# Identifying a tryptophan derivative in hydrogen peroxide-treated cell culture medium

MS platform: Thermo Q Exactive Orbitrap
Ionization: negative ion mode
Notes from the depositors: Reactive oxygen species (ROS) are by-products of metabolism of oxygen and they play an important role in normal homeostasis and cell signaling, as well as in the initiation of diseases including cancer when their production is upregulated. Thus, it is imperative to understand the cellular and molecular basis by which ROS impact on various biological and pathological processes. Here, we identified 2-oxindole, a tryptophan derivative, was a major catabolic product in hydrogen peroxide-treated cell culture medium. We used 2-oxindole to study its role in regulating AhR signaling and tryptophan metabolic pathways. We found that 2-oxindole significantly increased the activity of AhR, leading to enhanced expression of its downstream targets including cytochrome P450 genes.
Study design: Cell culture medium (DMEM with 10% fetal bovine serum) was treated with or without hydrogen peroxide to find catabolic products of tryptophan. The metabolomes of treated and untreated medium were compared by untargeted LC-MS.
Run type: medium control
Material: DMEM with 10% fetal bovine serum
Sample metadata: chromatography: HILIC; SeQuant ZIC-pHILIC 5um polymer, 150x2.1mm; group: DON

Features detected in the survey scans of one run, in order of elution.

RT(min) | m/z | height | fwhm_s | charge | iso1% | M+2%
1.32 | 145.0192 | 2.8e4 | 47 | - | - | -
1.32 | 166.0725 | 2.8e4 | 25 | - | - | -
1.32 | 92.0131 | 2.8e4 | 9 | - | - | -
1.32 | 242.0792 | 2.8e4 | 12 | - | - | -
1.32 | 248.1152 | 2.7e4 | 8 | - | - | -
1.32 | 273.1106 | 2.4e4 | 35 | - | - | -
1.32 | 91.0131 | 2.4e4 | 16 | - | - | -
1.34 | 229.1203 | 2.5e4 | 19 | - | - | -
1.48 | 137.1034 | 2.8e4 | 15 | - | - | -
1.50 | 92.0324 | 9.7e4 | 83 | - | - | -
1.50 | 84.0444 | 7.2e4 | 156 | - | - | -
1.50 | 126.0662 | 7.1e4 | 80 | - | - | -
1.50 | 105.9805 | 5.9e4 | 15 | - | - | -
1.50 | 258.9210 | 4.8e4 | 79 | - | - | -
1.50 | 83.0378 | 4.3e4 | 11 | - | - | -
1.50 | 112.0586 | 3.6e4 | 92 | - | - | -
1.50 | 247.0948 | 3.4e4 | 23 | - | - | -
1.50 | 77.0134 | 3.1e4 | 16 | - | - | -
1.50 | 175.0810 | 2.9e4 | 26 | - | - | -
1.50 | 205.0837 | 2.9e4 | 58 | - | - | -
1.50 | 204.0520 | 2.8e4 | 23 | - | - | -
1.50 | 113.0597 | 2.8e4 | 7 | - | - | -
1.50 | 227.0934 | 2.6e4 | 11 | - | - | -
1.50 | 84.0209 | 2.6e4 | 18 | - | - | -
1.50 | 102.0086 | 2.6e4 | 15 | - | - | -
1.50 | 238.1093 | 2.6e4 | 15 | - | - | -
1.50 | 189.0604 | 2.4e4 | 19 | - | - | -
1.53 | 107.0154 | 1.3e5 | 10 | - | - | -
1.53 | 108.0466 | 3.8e4 | 76 | - | - | -
1.53 | 220.9358 | 3.2e4 | 63 | - | - | -
1.53 | 271.1312 | 3.1e4 | 8 | - | - | -
1.53 | 236.0786 | 3.0e4 | 51 | - | - | -
1.53 | 141.0295 | 2.8e4 | 41 | - | - | -
1.53 | 265.0956 | 2.5e4 | 16 | - | - | -
1.53 | 91.0131 | 2.5e4 | 7 | - | - | -
1.53 | 253.1035 | 2.4e4 | 14 | - | - | -
1.55 | 186.0858 | 2.7e4 | 16 | - | - | -
1.55 | 100.0029 | 2.4e4 | 52 | - | - | -
1.57 | 242.0793 | 2.6e4 | 20 | - | - | -
1.59 | 107.0147 | 1.2e5 | 15 | - | - | -
1.64 | 235.9533 | 3.5e4 | 77 | - | - | -
1.66 | 154.9464 | 4.8e4 | 136 | - | - | -
1.66 | 134.9720 | 3.5e4 | 78 | - | - | -
1.66 | 131.0703 | 2.8e4 | 37 | - | - | -
1.71 | 244.0950 | 2.9e4 | 14 | - | - | -
1.73 | 198.9537 | 6.1e4 | 123 | - | - | -
1.73 | 116.9584 | 3.7e4 | 84 | - | - | -
1.73 | 235.1701 | 2.8e4 | 22 | - | - | -
1.76 | 85.9985 | 4.5e4 | 27 | - | - | -
1.76 | 336.8988 | 3.1e4 | 62 | - | - | -
1.80 | 188.9386 | 9.3e4 | 136 | - | - | -
1.80 | 94.9962 | 3.3e4 | 146 | - | - | -
1.89 | 168.0492 | 4.8e4 | 128 | - | - | -
1.89 | 358.8808 | 3.0e4 | 19 | - | - | -
1.89 | 94.9630 | 2.9e4 | 13 | - | - | -
1.89 | 91.0055 | 2.5e4 | 13 | - | - | -
1.93 | 143.0352 | 9.1e4 | 7 | - | - | -
1.95 | 123.0566 | 2.9e4 | 15 | - | - | -
1.95 | 109.0192 | 2.8e4 | 12 | - | - | -
1.98 | 166.9565 | 7.1e4 | 139 | - | - | -
2.00 | 96.9837 | 2.6e4 | 43 | - | - | -
2.07 | 105.9349 | 4.8e4 | 146 | - | - | -
2.07 | 105.9805 | 4.4e4 | 16 | - | - | -
2.07 | 204.9127 | 4.0e4 | 135 | - | - | -
2.07 | 173.9567 | 2.6e4 | 32 | - | - | -
2.07 | 189.0411 | 2.5e4 | 35 | - | - | -
2.09 | 122.9664 | 8.7e4 | 130 | - | - | -
2.13 | 107.0149 | 1.3e5 | 16 | - | - | -
2.13 | 194.9392 | 4.9e4 | 78 | - | - | -
2.13 | 276.1003 | 2.9e4 | 25 | - | - | -
2.13 | 265.1207 | 2.5e4 | 43 | - | - | -
2.13 | 74.9926 | 2.5e4 | 48 | - | - | -
2.20 | 107.0549 | 1.1e5 | 8 | - | - | -
2.20 | 139.9745 | 3.6e4 | 87 | - | - | -
2.22 | 276.9316 | 3.2e4 | 76 | - | - | -
2.22 | 291.1113 | 2.5e4 | 18 | - | - | -
2.25 | 97.0032 | 2.7e4 | 25 | - | - | -
2.27 | 93.0193 | 4.2e4 | 27 | - | - | -
2.27 | 247.0947 | 3.0e4 | 19 | - | - | -
2.27 | 242.1157 | 2.8e4 | 39 | - | - | -
2.27 | 118.0035 | 2.7e4 | 43 | - | - | -
2.27 | 214.0841 | 2.6e4 | 12 | - | - | -
2.27 | 156.0305 | 2.6e4 | 17 | - | - | -
2.29 | 173.9566 | 2.5e4 | 13 | - | - | -
2.31 | 186.0857 | 2.7e4 | 29 | - | - | -
2.31 | 280.0953 | 2.6e4 | 29 | - | - | -
2.33 | 232.1201 | 3.0e4 | 33 | - | - | -
2.33 | 154.9415 | 2.7e4 | 58 | - | - | -
2.40 | 105.0585 | 9.5e4 | 14 | - | - | -
2.40 | 170.9960 | 3.6e4 | 55 | - | - | -
2.40 | 207.1385 | 3.5e4 | 84 | - | - | -
2.40 | 271.1313 | 2.8e4 | 51 | - | - | -
2.40 | 91.0052 | 2.7e4 | 65 | - | - | -
2.40 | 135.9699 | 2.5e4 | 13 | - | - | -
2.40 | 291.1113 | 2.4e4 | 8 | - | - | -
2.40 | 112.0141 | 2.4e4 | 18 | - | - | -
2.44 | 205.0837 | 2.9e4 | 16 | - | - | -
2.44 | 233.1544 | 2.8e4 | 82 | - | - | -
2.46 | 819.5216 | 8.9e4 | 13 | 1 | 51 | -
2.46 | 83.0379 | 3.5e4 | 12 | - | - | -
2.49 | 788.5478 | 1.2e5 | 22 | - | - | -
2.49 | 773.5368 | 6.8e4 | 13 | - | - | -
2.51 | 465.3053 | 7.4e4 | 12 | - | - | -
2.51 | 865.5066 | 5.8e4 | 8 | - | - | -
2.56 | 885.5537 | 2.4e5 | 20 | 1 | 48 | -
2.56 | 107.0551 | 1.3e5 | 34 | - | - | -
2.56 | 789.5509 | 6.6e4 | 16 | - | - | -
2.59 | 143.0354 | 1.7e5 | 34 | - | - | -
2.59 | 229.0840 | 1.6e5 | 71 | - | - | -
2.59 | 155.0354 | 1.2e5 | 34 | - | - | -
2.59 | 251.1049 | 1.0e5 | 35 | - | - | -
2.59 | 199.0619 | 9.1e4 | 33 | - | - | -
2.59 | 121.0590 | 8.8e4 | 83 | - | - | -
2.59 | 214.1094 | 7.8e4 | 44 | - | - | -
2.59 | 79.0291 | 6.9e4 | 90 | - | - | -
2.59 | 190.0808 | 6.5e4 | 38 | - | - | -
2.59 | 278.1159 | 6.4e4 | 39 | - | - | -
2.59 | 249.0892 | 5.5e4 | 15 | - | - | -
2.59 | 160.0871 | 5.2e4 | 38 | - | - | -
2.59 | 83.0102 | 4.9e4 | 47 | - | - | -
2.59 | 119.0478 | 4.4e4 | 35 | - | - | -
2.59 | 186.0414 | 4.4e4 | 14 | - | - | -
2.59 | 489.2786 | 3.9e4 | 6 | - | - | -
2.59 | 96.0318 | 3.4e4 | 49 | - | - | -
2.61 | 228.0887 | 2.0e5 | 60 | - | - | -
2.61 | 252.1002 | 1.8e5 | 74 | - | - | -
2.61 | 237.0892 | 1.8e5 | 36 | - | - | -
2.61 | 313.0787 | 1.7e5 | 15 | - | - | -
2.61 | 176.0821 | 1.7e5 | 58 | - | - | -
2.61 | 325.2892 | 1.5e5 | 20 | - | - | -
2.61 | 227.1047 | 1.4e5 | 33 | - | - | -
2.61 | 187.0811 | 1.2e5 | 84 | - | - | -
2.61 | 242.1045 | 1.1e5 | 79 | - | - | -
2.61 | 226.0842 | 1.1e5 | 57 | - | - | -
2.61 | 269.1157 | 9.2e4 | 33 | - | - | -
2.61 | 152.0820 | 9.2e4 | 71 | - | - | -
2.61 | 197.0826 | 8.5e4 | 33 | - | - | -
2.61 | 264.1003 | 7.9e4 | 72 | - | - | -
2.61 | 473.2830 | 7.8e4 | 15 | - | - | -
2.61 | 270.1109 | 7.1e4 | 62 | - | - | -
2.61 | 501.3148 | 7.1e4 | 13 | - | - | -
2.61 | 393.7696 | 6.4e4 | 19 | - | - | -
2.61 | 226.1094 | 6.4e4 | 61 | - | - | -
2.61 | 120.0568 | 6.4e4 | 16 | - | - | -
2.61 | 223.0280 | 6.3e4 | 26 | - | - | -
2.61 | 365.3424 | 6.2e4 | 7 | - | - | -
2.61 | 199.0812 | 6.2e4 | 48 | - | - | -
2.61 | 227.0683 | 5.8e4 | 13 | - | - | -
2.61 | 381.2470 | 5.2e4 | 10 | - | - | -
2.61 | 195.9683 | 4.7e4 | 46 | - | - | -
2.61 | 185.0573 | 4.5e4 | 17 | - | - | -
2.61 | 280.1351 | 4.0e4 | 8 | - | - | -
2.65 | 547.2840 | 2.4e5 | 15 | 1 | 32 | -
2.65 | 697.2934 | 2.2e5 | 15 | - | - | -
2.65 | 189.0887 | 1.5e5 | 88 | - | - | -
2.65 | 107.0557 | 1.4e5 | 33 | - | - | -
2.65 | 311.2956 | 1.3e5 | 17 | - | - | -
2.65 | 722.5156 | 1.1e5 | 25 | 1 | 51 | -
2.65 | 353.2119 | 1.0e5 | 17 | - | - | -
2.65 | 339.0870 | 9.8e4 | 14 | - | - | -
2.65 | 842.5586 | 9.1e4 | 23 | 1 | 52 | -
2.65 | 274.1253 | 8.6e4 | 9 | - | - | -
2.65 | 111.0382 | 7.6e4 | 44 | - | - | -
2.65 | 253.1206 | 7.0e4 | 15 | - | - | -
2.65 | 148.0700 | 6.5e4 | 49 | - | - | -
2.65 | 250.0845 | 6.2e4 | 15 | - | - | -
2.65 | 205.1088 | 6.0e4 | 38 | - | - | -
2.65 | 188.0822 | 5.9e4 | 19 | - | - | -
2.65 | 103.3933 | 5.9e4 | 10 | - | - | -
2.65 | 99.0553 | 5.4e4 | 151 | - | - | -
2.65 | 241.1204 | 5.3e4 | 30 | - | - | -
2.65 | 750.5465 | 5.3e4 | 25 | - | - | -
2.65 | 222.0781 | 5.2e4 | 11 | - | - | -
2.65 | 272.1195 | 5.1e4 | 12 | - | - | -
2.65 | 254.1045 | 4.9e4 | 23 | - | - | -
2.65 | 279.1113 | 4.8e4 | 14 | - | - | -
2.65 | 125.8987 | 4.7e4 | 57 | - | - | -
2.65 | 485.0698 | 3.6e4 | 9 | - | - | -
2.68 | 311.2690 | 2.4e5 | 12 | - | - | -
2.68 | 183.0104 | 2.3e5 | 10 | - | - | -
2.68 | 401.2005 | 1.8e5 | 18 | - | - | -
2.68 | 79.5156 | 1.6e5 | 10 | - | - | -
2.68 | 353.2159 | 1.4e5 | 16 | - | - | -
2.68 | 259.1113 | 1.4e5 | 14 | - | - | -
2.68 | 367.2314 | 1.1e5 | 14 | - | - | -
2.68 | 748.5311 | 1.1e5 | 25 | - | - | -
2.68 | 116.9334 | 8.7e4 | 198 | - | - | -
2.68 | 806.5938 | 7.6e4 | 10 | - | - | -
2.68 | 287.1429 | 7.5e4 | 13 | - | - | -
2.68 | 870.5884 | 6.7e4 | 12 | - | - | -
2.68 | 489.2548 | 6.4e4 | 12 | - | - | -
2.68 | 83.0208 | 5.8e4 | 10 | - | - | -
2.72 | 336.3274 | 2.0e5 | 16 | 1 | 30 | -
2.72 | 255.3065 | 1.8e5 | 18 | - | - | -
2.72 | 820.5744 | 1.7e5 | 24 | 1 | 51 | -
2.72 | 301.2536 | 1.4e5 | 18 | - | - | -
2.72 | 250.1448 | 1.3e5 | 16 | - | - | -
2.72 | 792.5422 | 1.2e5 | 23 | 1 | 56 | -
2.72 | 359.1539 | 1.2e5 | 12 | - | - | -
2.72 | 325.0755 | 1.1e5 | 17 | - | - | -
